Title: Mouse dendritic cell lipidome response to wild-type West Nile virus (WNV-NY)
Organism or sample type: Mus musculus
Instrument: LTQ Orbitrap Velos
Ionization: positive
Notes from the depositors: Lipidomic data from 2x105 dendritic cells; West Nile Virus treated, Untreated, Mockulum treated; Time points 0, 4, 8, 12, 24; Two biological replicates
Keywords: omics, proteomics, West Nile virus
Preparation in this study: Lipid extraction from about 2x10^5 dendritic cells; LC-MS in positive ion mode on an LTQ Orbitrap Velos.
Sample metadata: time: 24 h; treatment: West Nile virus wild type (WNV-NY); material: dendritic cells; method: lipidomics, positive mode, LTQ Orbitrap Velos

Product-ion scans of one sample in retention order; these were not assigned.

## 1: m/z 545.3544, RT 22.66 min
(528.356, 3.3)|(527.326, 8.5)|(509.409, 4.0)|(489.170, 10.6)|(434.236, 2.6)|(415.437, 2.1)|(406.653, 2.5)|(318.086, 27.4)|(317.133, 92.0)|(316.156, 100.0)|(315.188, 6.7)|(314.148, 2.5)

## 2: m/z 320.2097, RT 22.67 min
(303.305, 73.1)|(302.273, 25.5)|(292.277, 6.2)|(288.335, 3.7)|(285.284, 15.4)|(275.208, 4.1)|(264.091, 100.0)|(263.061, 27.2)|(257.214, 6.1)|(226.942, 3.4)|(168.076, 2.8)|(165.084, 3.9)|(147.083, 2.4)

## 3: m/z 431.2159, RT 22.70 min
(431.212, 61.4)|(413.163, 8.5)|(399.156, 5.5)|(375.147, 100.0)|(337.204, 17.2)|(320.974, 5.3)|(319.004, 2.7)|(281.139, 6.8)|(225.747, 4.2)|(224.970, 97.7)|(161.005, 8.4)|(140.931, 5.0)|(95.046, 2.7)

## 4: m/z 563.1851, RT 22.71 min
(507.748, 4.4)|(507.133, 100.0)|(475.188, 2.0)|(451.069, 3.5)|(353.196, 11.9)|(335.189, 22.8)|(334.209, 3.3)|(297.106, 3.8)|(279.107, 6.3)|(271.205, 12.1)|(243.180, 2.1)|(241.173, 8.7)|(215.111, 4.4)|(210.956, 2.1)

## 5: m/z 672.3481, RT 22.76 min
(663.277, 3.4)|(656.465, 4.0)|(655.526, 100.0)|(654.418, 31.1)|(640.541, 4.8)|(637.261, 16.3)|(614.571, 7.1)|(577.185, 13.5)|(571.531, 3.9)|(555.281, 4.7)|(529.406, 3.2)|(523.307, 3.9)|(487.406, 4.2)|(475.367, 4.3)|(472.315, 3.3)|(459.355, 3.7)|(445.322, 20.1)|(444.335, 9.0)|(395.326, 4.6)|(393.436, 3.3)|(231.058, 4.3)|(172.147, 3.9)

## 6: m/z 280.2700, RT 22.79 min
(264.088, 3.1)|(263.207, 100.0)|(262.217, 24.2)|(245.829, 2.3)|(245.213, 37.8)|(244.202, 9.9)|(224.174, 2.4)|(221.242, 2.9)|(189.188, 2.2)|(184.157, 4.1)|(165.125, 3.0)|(164.159, 2.2)|(156.147, 2.4)|(151.200, 2.5)|(149.048, 2.4)

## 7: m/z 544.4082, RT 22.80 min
(544.409, 91.1)|(334.208, 25.9)|(317.135, 5.8)|(316.198, 100.0)|(285.176, 10.2)|(267.165, 5.3)

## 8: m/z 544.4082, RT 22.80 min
(544.410, 73.6)|(488.145, 5.9)|(317.082, 11.8)|(316.156, 100.0)

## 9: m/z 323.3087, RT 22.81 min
(305.297, 33.1)|(300.235, 4.0)|(291.270, 2.5)|(287.252, 2.8)|(283.039, 3.8)|(282.133, 100.0)|(278.224, 14.6)|(269.245, 15.2)|(267.261, 2.4)|(179.155, 2.5)

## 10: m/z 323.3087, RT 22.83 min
(306.198, 3.4)|(305.263, 31.8)|(300.217, 2.4)|(295.302, 2.8)|(291.364, 2.3)|(283.023, 2.1)|(282.147, 100.0)|(279.136, 2.7)|(278.334, 11.2)|(269.314, 8.1)|(267.215, 3.3)|(263.227, 2.5)|(253.272, 2.2)

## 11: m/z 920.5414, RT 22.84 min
(905.040, 5.4)|(902.526, 32.5)|(892.695, 3.0)|(891.357, 3.6)|(866.476, 4.4)|(843.533, 5.7)|(829.541, 4.9)|(798.525, 4.1)|(769.522, 3.7)|(695.081, 5.4)|(693.285, 100.0)|(692.314, 11.0)|(677.474, 3.6)|(676.527, 6.4)|(643.501, 21.2)|(592.498, 6.4)|(488.329, 5.3)|(377.032, 3.6)|(307.965, 2.9)|(303.353, 5.0)|(284.330, 9.0)|(283.192, 5.5)

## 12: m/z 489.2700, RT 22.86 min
(454.427, 2.5)|(433.238, 3.3)|(431.215, 29.2)|(396.867, 2.1)|(393.266, 2.6)|(377.182, 15.1)|(376.178, 12.2)|(366.334, 2.1)|(321.115, 3.2)|(302.248, 8.8)|(298.764, 2.0)|(292.338, 2.1)|(210.112, 100.0)|(105.034, 3.4)

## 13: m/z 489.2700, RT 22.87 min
(480.819, 2.9)|(472.427, 8.1)|(471.452, 11.4)|(470.565, 2.2)|(459.295, 3.2)|(457.202, 5.3)|(454.343, 2.3)|(433.265, 100.0)|(432.307, 30.6)|(431.270, 66.0)|(429.368, 2.8)|(377.257, 15.0)|(376.318, 8.7)|(210.184, 38.8)

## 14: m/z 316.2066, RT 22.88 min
(314.181, 100.0)

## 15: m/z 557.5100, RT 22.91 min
(549.005, 10.4)|(540.427, 100.0)|(539.331, 70.9)|(525.399, 18.5)|(522.529, 13.4)|(521.395, 7.6)|(512.520, 8.1)|(501.227, 17.0)|(497.491, 12.4)|(494.485, 10.6)|(483.368, 7.4)|(418.313, 6.4)|(416.291, 95.3)|(415.171, 6.7)|(377.350, 7.5)|(372.196, 39.0)|(371.190, 25.8)|(330.208, 15.6)|(329.167, 31.0)|(316.280, 6.9)|(283.016, 6.4)|(280.325, 8.4)

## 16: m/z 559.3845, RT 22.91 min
(349.183, 11.2)|(347.168, 4.9)|(331.173, 100.0)|(329.157, 12.2)

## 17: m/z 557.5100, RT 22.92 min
(549.151, 20.7)|(548.446, 13.1)|(540.490, 72.0)|(539.585, 45.7)|(526.388, 6.6)|(525.400, 8.1)|(523.313, 10.5)|(522.425, 9.7)|(521.554, 9.1)|(501.423, 21.9)|(499.427, 11.0)|(498.363, 9.3)|(497.475, 7.5)|(424.889, 7.8)|(417.000, 11.7)|(416.249, 100.0)|(383.291, 8.0)|(372.234, 44.4)|(371.310, 25.0)|(334.200, 8.1)|(330.184, 13.8)|(329.254, 10.4)

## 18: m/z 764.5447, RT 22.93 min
(764.543, 16.3)|(731.058, 3.0)|(637.779, 2.7)|(511.333, 3.0)|(487.300, 8.4)|(476.526, 3.4)|(432.114, 2.6)|(431.238, 56.1)|(375.175, 100.0)|(354.970, 3.4)|(343.679, 2.6)|(331.173, 4.0)|(319.111, 6.1)|(308.694, 2.5)|(304.054, 2.4)|(294.941, 3.1)|(258.126, 2.4)|(184.075, 3.7)

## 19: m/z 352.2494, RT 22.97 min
(350.186, 18.1)|(335.283, 38.4)|(334.263, 33.1)|(317.309, 3.8)|(316.272, 5.7)|(307.188, 3.0)|(306.212, 76.0)|(279.221, 2.3)|(278.253, 5.0)|(239.094, 3.1)|(238.119, 4.7)|(211.020, 2.8)|(210.023, 45.7)|(194.073, 100.0)|(193.013, 41.2)|(191.982, 6.4)|(166.111, 11.6)|(165.036, 55.4)|(164.057, 10.9)|(150.091, 5.2)|(81.054, 4.0)

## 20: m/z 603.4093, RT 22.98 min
(511.172, 87.8)|(397.102, 79.2)|(388.959, 95.0)|(332.106, 100.0)|(263.981, 92.8)|(182.819, 83.0)|(133.087, 85.2)|(122.068, 82.6)

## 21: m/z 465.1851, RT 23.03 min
(447.413, 2.7)|(435.135, 31.6)|(409.089, 16.5)|(258.945, 100.0)|(212.999, 24.2)

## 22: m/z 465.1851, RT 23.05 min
(447.351, 3.8)|(435.134, 33.4)|(409.094, 16.0)|(258.977, 100.0)|(212.998, 22.0)

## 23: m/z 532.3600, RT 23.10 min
(532.359, 7.6)|(487.301, 41.5)|(431.238, 100.0)|(375.175, 93.2)|(319.112, 2.6)

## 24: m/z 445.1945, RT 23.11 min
(429.033, 4.7)|(427.368, 2.5)|(389.100, 100.0)|(353.213, 8.5)|(335.182, 65.9)|(333.039, 19.7)|(279.090, 15.3)|(271.188, 34.2)|(243.173, 4.6)|(241.176, 24.3)|(223.079, 2.8)|(215.111, 14.1)|(213.189, 2.0)|(159.076, 4.5)

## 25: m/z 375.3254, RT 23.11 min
(319.112, 100.0)|(263.049, 40.5)

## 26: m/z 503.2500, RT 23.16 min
(487.359, 2.3)|(486.321, 100.0)|(485.303, 40.5)|(471.293, 7.1)|(468.388, 2.9)|(461.389, 2.3)|(458.337, 4.1)|(447.243, 26.3)|(446.064, 2.2)|(433.121, 3.2)|(415.062, 4.1)|(397.355, 2.1)|(391.234, 6.5)|(377.106, 6.7)|(360.242, 2.3)|(357.802, 2.1)|(353.213, 3.8)|(319.190, 3.0)|(297.021, 43.5)|(281.126, 5.4)|(251.154, 11.5)|(159.127, 2.2)

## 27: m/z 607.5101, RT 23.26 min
(599.148, 23.4)|(595.823, 24.8)|(590.391, 49.3)|(589.497, 66.2)|(575.538, 13.7)|(572.343, 18.5)|(571.529, 23.8)|(563.240, 12.6)|(552.254, 19.6)|(551.295, 100.0)|(550.229, 16.1)|(549.375, 12.3)|(519.727, 16.3)|(495.281, 20.3)|(337.186, 29.8)|(336.254, 24.7)|(335.353, 16.5)|(298.174, 12.8)|(297.176, 13.0)|(280.125, 11.8)|(279.098, 12.3)|(272.236, 17.4)

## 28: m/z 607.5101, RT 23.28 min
(599.106, 24.5)|(595.879, 21.7)|(591.454, 14.2)|(590.717, 32.5)|(589.626, 100.0)|(571.533, 33.0)|(563.257, 25.4)|(562.462, 15.8)|(551.367, 88.7)|(550.466, 13.7)|(495.318, 20.5)|(489.310, 15.9)|(477.451, 11.1)|(337.229, 35.6)|(336.204, 31.5)|(335.204, 27.0)|(281.256, 10.1)|(280.202, 21.4)|(279.204, 11.1)|(273.250, 15.6)|(271.117, 27.5)|(215.254, 9.1)

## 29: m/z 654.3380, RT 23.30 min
(637.450, 100.0)|(636.805, 14.0)|(619.387, 2.3)|(599.250, 50.5)|(598.254, 12.5)|(543.302, 5.6)

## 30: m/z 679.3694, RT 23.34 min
(662.712, 33.5)|(661.876, 100.0)|(643.538, 11.7)|(632.638, 11.0)|(630.507, 16.5)|(623.519, 78.5)|(622.462, 11.4)|(621.576, 10.6)|(619.433, 19.2)|(531.918, 9.5)|(509.539, 8.0)|(489.314, 13.1)|(480.951, 8.3)|(460.318, 9.0)|(451.104, 18.6)|(450.200, 7.8)|(435.506, 8.9)|(405.445, 15.4)|(382.336, 9.4)|(367.307, 13.2)|(337.295, 9.7)|(265.221, 7.8)
